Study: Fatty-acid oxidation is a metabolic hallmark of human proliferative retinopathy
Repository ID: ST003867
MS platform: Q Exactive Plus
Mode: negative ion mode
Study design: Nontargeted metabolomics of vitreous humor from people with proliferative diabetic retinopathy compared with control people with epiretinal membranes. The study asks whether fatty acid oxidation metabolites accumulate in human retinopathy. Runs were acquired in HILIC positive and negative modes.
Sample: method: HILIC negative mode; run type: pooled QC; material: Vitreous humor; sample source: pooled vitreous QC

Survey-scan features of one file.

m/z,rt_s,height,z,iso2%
177.040,41,1.8e6,-,-
173.958,41,9.8e5,1,-
257.047,41,4.7e5,-,-
260.956,41,2.6e5,-,-
312.988,41,2.3e5,-,-
141.001,41,2.0e5,-,-
100.934,41,1.6e6,-,-
156.944,41,2.9e5,-,-
212.061,42,3.2e5,-,-
100.934,43,1.5e6,-,-
287.044,43,1.9e5,-,-
90.986,43,1.9e6,-,-
141.001,43,2.1e5,-,-
187.973,44,1.2e6,-,-
175.036,44,3.7e5,-,-
383.121,44,3.4e5,-,-
253.021,44,1.5e6,-,-
141.001,44,2.1e5,-,-
175.036,44,3.9e5,-,-
351.094,44,5.9e5,-,-
138.020,44,1.9e5,-,-
90.986,45,1.8e6,-,-
188.971,45,8.7e5,-,-
211.010,45,3.2e5,-,-
254.961,45,2.9e5,-,-
177.040,45,1.8e6,-,-
246.941,45,7.4e5,-,-
89.024,45,1.7e6,-,-
130.944,45,7.7e5,-,-
100.934,45,1.8e6,-,-
188.978,45,2.1e5,-,-
286.047,45,2.1e5,-,-
174.955,46,6.4e5,-,-
89.024,46,1.8e6,-,-
148.989,46,2.5e5,-,-
90.986,47,1.9e6,-,-
365.110,47,4.4e5,-,-
175.051,47,3.8e5,-,-
127.001,47,1.0e6,-,-
127.001,49,8.6e5,1,-
155.947,49,3.8e5,-,-
201.989,49,4.1e5,1,-
257.070,49,3.9e5,-,-
141.001,49,1.9e5,-,-
99.006,50,4.0e5,-,-
90.986,50,1.8e6,-,-
232.980,50,3.2e5,-,-
158.912,50,3.0e5,-,-
130.088,50,2.9e5,-,-
233.924,50,1.6e5,-,-
100.934,50,1.8e6,-,-
127.001,50,1.0e6,-,-
299.063,50,9.3e5,1,-
202.986,50,3.1e5,-,-
175.051,51,3.7e5,-,-
330.998,51,2.7e5,-,-
212.067,51,8.5e5,-,-
127.001,52,1.0e6,-,-
141.001,53,2.0e5,-,-
130.944,54,7.5e5,-,-
286.105,54,1.9e5,-,-
212.062,54,3.6e5,-,-
100.934,54,1.9e6,-,-
90.986,54,1.8e6,-,-
89.024,55,1.8e6,-,-
212.092,55,1.8e5,-,-
175.053,55,3.5e5,-,-
148.989,55,2.2e5,-,-
100.934,56,1.7e6,-,-
447.135,56,2.4e5,1,-
130.944,56,7.7e5,-,-
175.036,56,3.3e5,-,-
141.001,56,2.1e5,-,-
695.317,57,1.1e6,1,11
289.073,57,1.7e5,-,-
175.036,57,3.4e5,-,-
112.986,57,2.4e5,-,-
165.041,58,5.4e5,-,-
212.084,58,7.9e5,-,-
242.177,58,2.3e5,-,-
313.079,59,3.1e5,1,11
146.966,59,2.4e5,-,-
239.060,60,9.7e5,-,-
223.029,60,3.8e5,-,-
357.192,60,1.6e5,-,-
293.176,60,2.0e5,-,-
99.045,61,6.2e5,-,-
414.255,61,2.4e5,-,-
124.012,61,1.7e5,-,-
127.001,61,9.8e5,-,-
97.066,61,2.8e5,-,-
253.108,61,1.8e5,-,-
90.986,61,1.9e6,-,-
113.061,61,3.9e5,-,-
241.108,61,2.7e5,-,-
263.107,61,1.8e5,-,-
285.101,62,2.0e6,-,-
514.325,62,9.3e5,-,-
155.072,62,4.4e5,-,-
205.054,62,3.3e5,-,-
174.059,62,3.3e5,-,-
192.070,62,3.1e5,-,-
511.351,62,3.0e5,1,-
457.213,62,2.9e5,-,-
391.238,62,1.7e5,-,-
271.086,62,1.3e6,1,-
527.345,62,8.8e5,1,-
299.117,62,6.2e5,-,-
185.082,62,3.9e5,-,-
497.335,62,2.4e5,1,-
473.191,62,2.4e5,-,-
267.091,62,2.3e5,-,-
492.287,62,2.2e5,-,-
459.211,62,1.8e5,-,-
208.069,62,8.9e5,-,-
471.193,62,4.2e5,-,-
432.266,62,1.6e5,-,-
433.297,62,6.3e5,1,-
487.306,62,5.9e5,1,35
195.051,62,3.2e5,-,-
220.065,62,2.9e5,-,-
515.328,62,2.6e5,1,-
291.102,62,2.3e5,-,-
390.255,62,2.2e5,-,-
334.145,62,2.0e5,-,-
301.130,62,1.9e5,-,-
315.145,62,1.7e5,-,-
473.219,63,8.1e5,1,-
329.161,63,3.3e5,-,-
202.055,63,2.3e5,-,-
407.281,63,4.1e5,-,-
387.203,63,1.9e5,-,-
306.101,63,1.7e5,-,-
259.155,63,1.7e5,-,-
247.171,63,1.8e6,1,-
416.271,63,4.3e5,-,-
194.053,64,3.9e5,-,-
239.129,64,1.8e5,-,-
459.313,64,2.1e5,-,-
139.077,64,2.0e5,-,-
205.160,64,3.6e5,-,-
331.140,64,1.9e5,-,-
271.166,65,1.7e6,1,-
127.001,65,1.1e6,-,-
130.944,65,8.3e5,-,-
271.119,65,4.4e5,-,-
87.009,65,4.2e5,-,-
494.302,65,2.7e5,-,-
299.151,65,2.6e5,-,-
485.313,65,2.0e5,-,-
373.188,65,1.7e5,-,-
121.030,65,3.4e5,-,-
345.156,65,2.3e5,-,-
223.020,65,1.9e5,-,-
246.995,65,1.9e5,-,-
225.150,65,1.7e5,-,-
305.097,65,8.7e5,-,-
143.072,65,1.7e5,-,-
211.084,65,5.5e5,-,-
317.161,65,3.0e5,-,-
171.139,65,2.4e5,-,-
239.033,66,4.9e5,-,-
508.173,66,1.9e5,-,-
566.154,66,1.8e5,-,-
309.171,66,1.7e5,-,-
105.989,66,1.6e5,-,-
113.022,66,7.4e5,-,-
339.234,66,6.5e5,1,-
215.093,66,2.5e5,-,-
453.227,66,2.0e5,-,-
510.170,66,1.7e5,-,-
568.151,67,2.0e5,-,-
175.050,67,4.0e5,-,-
138.020,67,2.0e5,-,-
150.056,67,1.3e6,-,-
275.150,67,3.7e5,-,-
434.300,67,1.7e5,-,-
509.166,68,6.5e5,-,-
255.010,68,3.3e5,-,-
525.344,68,2.2e5,-,-
129.061,68,1.5e6,-,-
451.214,68,3.0e5,-,-
257.103,68,2.7e5,-,-
143.108,68,2.1e5,-,-
90.986,68,1.5e6,-,-
186.052,68,1.2e6,1,-
507.169,68,7.8e5,-,-
194.057,68,5.5e5,-,-
201.077,68,4.5e5,-,-
450.176,68,4.3e5,-,-
511.329,68,3.5e5,-,-
111.045,68,2.1e5,-,-
239.092,68,2.0e5,-,-
511.163,69,2.2e5,-,-
137.061,69,1.7e5,-,-
333.156,69,1.6e5,-,-
112.052,69,1.8e6,-,-
199.109,69,2.1e5,-,-
90.986,70,1.8e6,-,-
89.024,70,2.0e6,-,-
